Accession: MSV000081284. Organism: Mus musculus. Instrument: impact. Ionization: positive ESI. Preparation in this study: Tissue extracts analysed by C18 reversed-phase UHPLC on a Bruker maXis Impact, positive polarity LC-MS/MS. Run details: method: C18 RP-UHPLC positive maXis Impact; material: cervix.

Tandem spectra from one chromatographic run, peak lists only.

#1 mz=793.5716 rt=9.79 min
{146.982, 370}|{164.010, 552}|{184.074, 999}|{649.524, 507}|{650.524, 250}|{747.501, 351}|{748.508, 159}|{780.560, 263}|{790.547, 389}|{791.543, 224}

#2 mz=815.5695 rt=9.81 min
{146.983, 237}|{167.981, 69}|{184.074, 999}|{528.255, 58}|{755.507, 239}|{756.507, 110}|{780.558, 90}|{812.525, 524}|{813.531, 274}|{815.571, 720}

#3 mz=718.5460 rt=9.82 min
{184.075, 199}|{239.241, 98}|{266.260, 49}|{313.278, 50}|{339.285, 36}|{575.513, 46}|{577.524, 999}|{578.529, 385}|{579.527, 121}|{716.811, 82}

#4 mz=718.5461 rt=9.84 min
{109.103, 69}|{184.075, 297}|{239.239, 61}|{308.295, 51}|{313.281, 79}|{339.277, 77}|{577.526, 999}|{578.529, 485}|{579.537, 103}|{716.806, 70}

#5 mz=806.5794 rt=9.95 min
{146.983, 969}|{184.074, 487}|{601.524, 251}|{602.528, 86}|{621.496, 93}|{623.508, 656}|{624.509, 254}|{747.501, 627}|{748.508, 293}|{806.577, 999}

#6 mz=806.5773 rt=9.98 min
{86.097, 119}|{146.982, 999}|{184.075, 404}|{601.526, 279}|{602.529, 107}|{623.508, 540}|{624.512, 242}|{747.500, 519}|{748.507, 284}|{806.577, 880}

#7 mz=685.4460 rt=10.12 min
{184.072, 44}|{216.924, 41}|{226.950, 56}|{682.793, 92}|{683.133, 156}|{683.468, 159}|{683.795, 42}|{685.444, 999}

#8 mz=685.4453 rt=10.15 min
{216.923, 43}|{226.953, 112}|{243.942, 48}|{682.802, 327}|{683.134, 302}|{683.469, 311}|{683.810, 109}|{685.446, 999}

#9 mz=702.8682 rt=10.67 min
{90.978, 69}|{129.987, 30}|{158.964, 109}|{226.952, 999}|{227.955, 66}|{265.967, 47}|{294.940, 72}|{362.932, 99}|{430.917, 44}

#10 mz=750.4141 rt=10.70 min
{216.925, 43}|{226.953, 57}|{361.275, 81}|{709.387, 999}|{710.323, 40}|{710.389, 446}|{711.387, 482}|{712.390, 191}

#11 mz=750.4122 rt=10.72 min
{226.951, 69}|{361.276, 48}|{709.387, 999}|{710.390, 439}|{711.386, 539}|{712.389, 174}

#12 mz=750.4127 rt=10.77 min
{216.923, 32}|{226.951, 49}|{709.386, 999}|{710.390, 519}|{711.385, 519}|{712.387, 178}

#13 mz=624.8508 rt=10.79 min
{80.948, 49}|{90.977, 152}|{129.986, 68}|{158.966, 248}|{216.923, 411}|{218.920, 78}|{226.953, 691}|{540.007, 96}|{622.033, 999}|{623.039, 219}

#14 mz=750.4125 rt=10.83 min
{226.952, 49}|{361.277, 38}|{709.386, 999}|{710.390, 494}|{711.386, 519}|{712.387, 183}

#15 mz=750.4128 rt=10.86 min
{226.951, 31}|{709.385, 999}|{710.387, 426}|{711.384, 502}|{712.387, 169}

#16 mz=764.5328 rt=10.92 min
{90.977, 66}|{158.967, 134}|{164.010, 53}|{184.074, 75}|{216.924, 140}|{226.952, 535}|{265.964, 97}|{352.897, 50}|{354.900, 79}|{764.536, 999}

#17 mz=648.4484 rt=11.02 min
{90.976, 101}|{129.987, 157}|{158.965, 227}|{200.952, 90}|{216.926, 78}|{226.952, 495}|{242.930, 68}|{243.945, 90}|{265.962, 77}|{648.452, 999}

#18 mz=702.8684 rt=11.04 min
{90.977, 111}|{129.986, 42}|{158.964, 337}|{216.924, 34}|{226.952, 999}|{265.961, 65}|{294.940, 55}|{362.926, 139}|{430.917, 70}

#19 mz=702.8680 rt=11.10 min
{90.978, 76}|{158.964, 228}|{226.952, 999}|{227.956, 41}|{265.965, 46}|{294.941, 53}|{362.929, 116}|{430.915, 67}

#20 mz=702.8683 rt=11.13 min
{90.978, 52}|{158.964, 245}|{226.952, 999}|{265.964, 81}|{294.940, 56}|{362.927, 169}|{430.919, 58}

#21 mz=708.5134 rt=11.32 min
{158.963, 222}|{226.954, 333}|{265.964, 272}|{495.267, 627}|{551.331, 776}|{552.333, 319}|{607.393, 999}|{608.392, 399}|{663.456, 819}|{664.463, 402}

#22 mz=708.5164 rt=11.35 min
{226.952, 157}|{265.963, 147}|{495.267, 578}|{496.273, 241}|{551.332, 991}|{552.333, 349}|{607.394, 954}|{608.402, 409}|{663.459, 999}|{664.464, 397}

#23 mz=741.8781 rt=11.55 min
{90.978, 88}|{129.987, 210}|{158.964, 103}|{197.977, 97}|{226.952, 826}|{265.963, 999}|{294.936, 65}|{362.931, 72}|{401.936, 67}|{469.924, 83}

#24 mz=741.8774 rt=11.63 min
{129.988, 201}|{158.965, 160}|{197.978, 63}|{226.951, 713}|{227.956, 107}|{265.963, 999}|{266.965, 66}|{362.925, 108}|{401.937, 226}|{469.917, 94}

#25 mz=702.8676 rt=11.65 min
{90.978, 103}|{129.988, 33}|{158.964, 231}|{226.952, 999}|{227.957, 47}|{265.962, 45}|{294.939, 76}|{362.929, 148}|{430.921, 55}

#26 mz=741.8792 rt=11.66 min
{90.975, 66}|{129.986, 140}|{158.965, 225}|{197.975, 69}|{200.953, 86}|{226.951, 857}|{265.962, 999}|{362.927, 122}|{401.937, 133}|{603.533, 47}

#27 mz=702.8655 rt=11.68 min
{90.977, 65}|{158.963, 231}|{226.951, 999}|{265.962, 46}|{294.938, 48}|{362.926, 121}|{430.915, 43}

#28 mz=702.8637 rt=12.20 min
{90.977, 49}|{158.964, 221}|{226.951, 999}|{227.954, 31}|{294.938, 60}|{362.927, 159}|{430.913, 70}

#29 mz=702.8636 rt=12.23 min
{90.975, 98}|{158.963, 223}|{184.072, 213}|{226.951, 999}|{227.954, 48}|{280.898, 47}|{288.922, 145}|{296.870, 57}|{339.290, 106}|{362.926, 118}
